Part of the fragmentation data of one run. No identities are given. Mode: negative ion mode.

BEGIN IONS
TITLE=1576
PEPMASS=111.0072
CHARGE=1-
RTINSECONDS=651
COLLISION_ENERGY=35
55.073 11
58.917 12
68.994 100
72.047 13
72.877 14
85.028 17
94.979 17
END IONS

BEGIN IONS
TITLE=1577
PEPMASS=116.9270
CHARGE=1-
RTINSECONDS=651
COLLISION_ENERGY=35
60.992 1
73.028 1
99.924 21
116.927 100
END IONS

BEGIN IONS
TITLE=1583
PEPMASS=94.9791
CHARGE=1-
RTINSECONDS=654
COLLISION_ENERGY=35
76.969 100
94.979 46
END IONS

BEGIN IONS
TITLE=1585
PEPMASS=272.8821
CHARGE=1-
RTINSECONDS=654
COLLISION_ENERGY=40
116.927 100
236.860 2
254.872 3
END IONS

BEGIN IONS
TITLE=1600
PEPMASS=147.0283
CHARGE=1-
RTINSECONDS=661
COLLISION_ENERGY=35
85.028 67
87.007 93
89.022 42
106.940 44
147.028 100
END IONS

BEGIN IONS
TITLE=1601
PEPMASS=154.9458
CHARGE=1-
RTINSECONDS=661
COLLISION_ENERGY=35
71.012 1
76.969 1
111.007 1
111.079 1
136.935 1
154.946 100
END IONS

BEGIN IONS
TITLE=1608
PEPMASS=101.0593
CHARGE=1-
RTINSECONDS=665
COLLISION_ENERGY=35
56.994 7
60.992 5
66.994 1
101.059 100
END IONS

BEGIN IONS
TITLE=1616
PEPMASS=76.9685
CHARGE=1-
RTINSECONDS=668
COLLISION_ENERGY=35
59.966 1
76.968 100
END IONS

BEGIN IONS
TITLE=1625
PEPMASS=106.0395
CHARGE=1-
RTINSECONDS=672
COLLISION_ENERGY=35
64.018 6
65.013 13
92.988 4
106.039 100
END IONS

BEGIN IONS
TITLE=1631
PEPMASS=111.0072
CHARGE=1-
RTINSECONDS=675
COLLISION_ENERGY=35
56.194 8
56.366 8
68.994 100
72.838 9
94.979 11
95.851 12
END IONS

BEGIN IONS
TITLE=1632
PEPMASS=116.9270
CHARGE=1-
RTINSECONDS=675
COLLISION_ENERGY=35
73.028 1
99.924 21
116.927 100
END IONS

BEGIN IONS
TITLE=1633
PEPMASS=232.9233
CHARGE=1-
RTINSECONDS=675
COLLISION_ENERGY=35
76.078 2
164.895 2
214.912 100
232.923 62
END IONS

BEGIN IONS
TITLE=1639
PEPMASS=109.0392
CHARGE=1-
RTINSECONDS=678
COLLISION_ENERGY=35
66.306 62
67.017 98
83.012 83
91.183 100
91.188 68
END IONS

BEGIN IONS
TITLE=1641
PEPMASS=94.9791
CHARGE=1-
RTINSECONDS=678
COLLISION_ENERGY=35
76.968 100
94.979 44
END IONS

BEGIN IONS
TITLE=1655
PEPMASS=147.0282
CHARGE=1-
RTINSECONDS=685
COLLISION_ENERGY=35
55.938 27
85.028 55
87.007 80
147.027 100
END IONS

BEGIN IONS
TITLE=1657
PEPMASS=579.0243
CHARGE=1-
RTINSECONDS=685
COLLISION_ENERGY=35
51.897 3
60.092 4
78.957 99
96.968 32
111.018 81
158.924 100
176.935 5
192.989 11
211.000 5
254.989 21
272.955 28
290.967 7
305.017 18
323.028 23
337.116 4
384.936 6
384.982 36
402.993 33
END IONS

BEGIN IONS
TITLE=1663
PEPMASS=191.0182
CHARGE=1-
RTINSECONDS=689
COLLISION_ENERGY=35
57.033 4
85.028 31
87.007 56
111.007 100
129.018 6
169.015 2
191.018 5
END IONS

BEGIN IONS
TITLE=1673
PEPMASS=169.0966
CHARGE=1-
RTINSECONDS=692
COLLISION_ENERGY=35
70.892 4
71.012 5
78.958 100
96.968 21
125.095 6
169.097 97
END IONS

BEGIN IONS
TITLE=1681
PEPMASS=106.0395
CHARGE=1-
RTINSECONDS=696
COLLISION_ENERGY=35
51.376 2
60.488 3
64.018 9
65.013 13
77.585 3
79.222 3
106.040 100
END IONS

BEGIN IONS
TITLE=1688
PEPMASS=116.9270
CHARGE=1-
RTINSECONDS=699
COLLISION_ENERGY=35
73.028 2
99.924 21
116.927 100
END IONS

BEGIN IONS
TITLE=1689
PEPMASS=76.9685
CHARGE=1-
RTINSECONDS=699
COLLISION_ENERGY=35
59.966 1
76.968 100
END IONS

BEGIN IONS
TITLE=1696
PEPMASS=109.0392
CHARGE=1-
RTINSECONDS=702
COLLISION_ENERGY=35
55.525 84
63.165 86
87.947 98
98.467 100
104.339 97
END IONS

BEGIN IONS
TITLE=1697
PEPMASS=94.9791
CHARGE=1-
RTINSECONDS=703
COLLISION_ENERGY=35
76.968 100
94.979 45
END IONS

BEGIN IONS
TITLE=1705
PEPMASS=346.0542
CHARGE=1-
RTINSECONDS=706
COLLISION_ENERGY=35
52.050 2
78.958 100
96.968 37
134.046 17
150.979 4
166.052 4
346.055 4
END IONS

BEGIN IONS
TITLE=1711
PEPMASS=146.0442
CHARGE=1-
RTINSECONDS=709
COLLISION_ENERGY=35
102.054 100
119.024 16
128.034 57
146.045 41
END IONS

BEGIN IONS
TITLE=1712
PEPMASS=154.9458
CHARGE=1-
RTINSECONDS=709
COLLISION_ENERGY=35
76.968 1
136.935 1
154.946 100
END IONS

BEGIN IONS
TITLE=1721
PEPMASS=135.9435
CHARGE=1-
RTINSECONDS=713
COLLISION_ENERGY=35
50.027 5
67.028 8
109.940 100
135.943 75
END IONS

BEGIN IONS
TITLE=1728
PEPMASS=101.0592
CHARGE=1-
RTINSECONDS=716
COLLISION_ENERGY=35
56.994 8
57.057 1
60.992 6
101.059 100
END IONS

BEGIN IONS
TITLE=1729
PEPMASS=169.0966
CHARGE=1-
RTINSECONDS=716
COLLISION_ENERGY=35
66.033 3
71.012 6
71.099 3
78.957 6
99.936 3
125.095 8
169.097 100
END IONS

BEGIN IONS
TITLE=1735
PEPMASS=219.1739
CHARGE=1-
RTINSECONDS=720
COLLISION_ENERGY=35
78.958 2
162.982 1
219.174 100
END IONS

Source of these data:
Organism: Mus musculus
Mass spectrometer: Thermo Q Exactive Orbitrap
Method: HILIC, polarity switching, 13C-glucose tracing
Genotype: Akita (diabetic dam)
Material: placenta
Run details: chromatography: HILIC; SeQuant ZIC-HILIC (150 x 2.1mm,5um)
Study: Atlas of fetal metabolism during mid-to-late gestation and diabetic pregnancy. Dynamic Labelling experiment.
